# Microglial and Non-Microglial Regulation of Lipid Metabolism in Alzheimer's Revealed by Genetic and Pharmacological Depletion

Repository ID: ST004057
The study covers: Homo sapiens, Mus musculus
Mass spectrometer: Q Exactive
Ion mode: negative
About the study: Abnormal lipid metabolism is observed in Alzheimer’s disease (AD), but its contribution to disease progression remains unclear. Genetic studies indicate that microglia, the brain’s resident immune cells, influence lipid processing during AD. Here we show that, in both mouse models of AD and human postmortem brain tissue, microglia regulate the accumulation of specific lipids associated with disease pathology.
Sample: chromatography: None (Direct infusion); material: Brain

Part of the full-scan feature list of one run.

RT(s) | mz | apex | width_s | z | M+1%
10 | 530.970 | 7.5e4 | 3 | - | -
10 | 738.386 | 6.9e4 | 3 | - | -
10 | 800.686 | 8.9e4 | 5 | - | -
11 | 590.470 | 3.3e5 | 24 | - | -
11 | 773.659 | 1.5e5 | 19 | - | -
11 | 730.609 | 2.8e5 | 19 | 1 | 50
11 | 687.586 | 1.3e5 | 26 | - | -
11 | 976.925 | 1.0e5 | 12 | - | -
11 | 808.559 | 9.3e4 | 16 | - | -
11 | 758.658 | 8.3e4 | 8 | - | -
13 | 732.624 | 1.8e5 | 23 | - | -
13 | 748.636 | 1.0e5 | 6 | - | -
13 | 692.940 | 1.0e5 | 13 | - | -
13 | 861.593 | 1.0e5 | 32 | - | -
14 | 720.856 | 4.8e5 | 25 | - | -
14 | 866.542 | 2.5e5 | 24 | - | -
14 | 768.513 | 1.6e5 | 5 | - | -
14 | 817.575 | 1.5e5 | 34 | - | -
14 | 529.986 | 1.3e5 | 29 | - | -
14 | 813.517 | 1.2e5 | 15 | - | -
14 | 910.460 | 1.0e5 | 16 | - | -
14 | 743.684 | 1.0e5 | 14 | - | -
14 | 681.440 | 9.1e4 | 13 | - | -
14 | 807.569 | 8.9e4 | 7 | - | -
14 | 820.849 | 6.3e5 | 26 | 1 | 19
14 | 742.645 | 2.5e5 | 16 | - | -
14 | 752.845 | 2.4e5 | 34 | - | -
14 | 816.608 | 1.9e5 | 34 | 1 | 47
14 | 856.534 | 1.5e5 | 25 | - | -
14 | 780.564 | 1.4e5 | 33 | - | -
14 | 820.621 | 1.3e5 | 16 | - | -
14 | 577.448 | 1.2e5 | 25 | - | -
14 | 771.679 | 8.7e4 | 9 | - | -
14 | 617.507 | 8.3e4 | 15 | - | -
14 | 657.592 | 7.7e4 | 2 | - | -
14 | 721.500 | 7.5e4 | 4 | - | -
15 | 798.555 | 3.7e5 | 7 | - | -
15 | 842.523 | 3.1e5 | 19 | - | -
15 | 739.507 | 1.8e5 | 19 | - | -
15 | 776.545 | 1.7e5 | 20 | - | -
15 | 870.554 | 1.6e5 | 19 | - | -
15 | 860.937 | 1.5e5 | 34 | - | -
15 | 894.573 | 1.4e5 | 26 | - | -
15 | 888.554 | 1.4e5 | 41 | - | -
15 | 848.561 | 1.4e5 | 24 | - | -
15 | 823.559 | 1.4e5 | 7 | - | -
15 | 819.547 | 1.3e5 | 23 | - | -
15 | 881.536 | 1.2e5 | 27 | - | -
15 | 741.650 | 1.2e5 | 19 | - | -
15 | 643.577 | 1.1e5 | 12 | - | -
15 | 859.520 | 1.1e5 | 8 | - | -
15 | 876.665 | 1.1e5 | 37 | - | -
15 | 888.663 | 1.1e5 | 18 | - | -
15 | 592.964 | 1.0e5 | 27 | - | -
15 | 709.454 | 1.0e5 | 19 | - | -
15 | 713.619 | 1.0e5 | 7 | - | -
15 | 790.592 | 9.8e4 | 24 | - | -
15 | 775.484 | 9.4e4 | 18 | - | -
15 | 727.634 | 8.7e4 | 10 | - | -
15 | 769.700 | 8.1e4 | 7 | - | -
15 | 833.643 | 8.0e4 | 6 | - | -
15 | 852.838 | 1.4e6 | 38 | 1 | 15
15 | 786.523 | 6.3e5 | 26 | 1 | 47
15 | 688.479 | 4.2e5 | 25 | - | -
15 | 656.572 | 2.5e5 | 19 | - | -
15 | 812.533 | 2.3e5 | 24 | - | -
15 | 660.951 | 2.1e5 | 26 | - | -
15 | 876.932 | 1.5e5 | 23 | - | -
15 | 733.627 | 8.5e4 | 8 | - | -
15 | 769.567 | 7.8e4 | 2 | - | -
15 | 944.507 | 7.5e4 | 6 | - | -
16 | 786.847 | 1.6e6 | 29 | - | -
16 | 744.624 | 5.4e5 | 19 | - | -
16 | 712.634 | 3.0e5 | 24 | - | -
16 | 893.486 | 2.5e5 | 30 | 1 | 60
16 | 726.943 | 2.1e5 | 16 | - | -
16 | 710.948 | 2.1e5 | 17 | - | -
16 | 676.946 | 2.1e5 | 35 | - | -
16 | 672.878 | 1.9e5 | 25 | - | -
16 | 682.474 | 1.9e5 | 19 | - | -
16 | 926.929 | 1.6e5 | 29 | - | -
16 | 812.722 | 1.3e5 | 21 | - | -
16 | 717.633 | 1.3e5 | 14 | - | -
16 | 842.623 | 1.3e5 | 34 | - | -
16 | 836.470 | 1.3e5 | 26 | - | -
16 | 840.562 | 1.2e5 | 22 | - | -
16 | 692.957 | 1.2e5 | 20 | - | -
16 | 839.635 | 1.2e5 | 18 | - | -
16 | 867.546 | 1.1e5 | 26 | - | -
16 | 921.612 | 1.1e5 | 5 | - | -
16 | 558.462 | 1.0e5 | 10 | - | -
16 | 630.537 | 1.0e5 | 24 | - | -
16 | 755.574 | 1.0e5 | 4 | - | -
16 | 542.967 | 1.0e5 | 18 | - | -
16 | 946.577 | 1.0e5 | 5 | - | -
16 | 731.630 | 8.9e4 | 5 | - | -
16 | 632.508 | 8.6e4 | 8 | - | -
16 | 793.555 | 8.5e4 | 5 | - | -
16 | 754.681 | 7.6e4 | 3 | - | -
16 | 661.531 | 2.1e5 | 27 | - | -
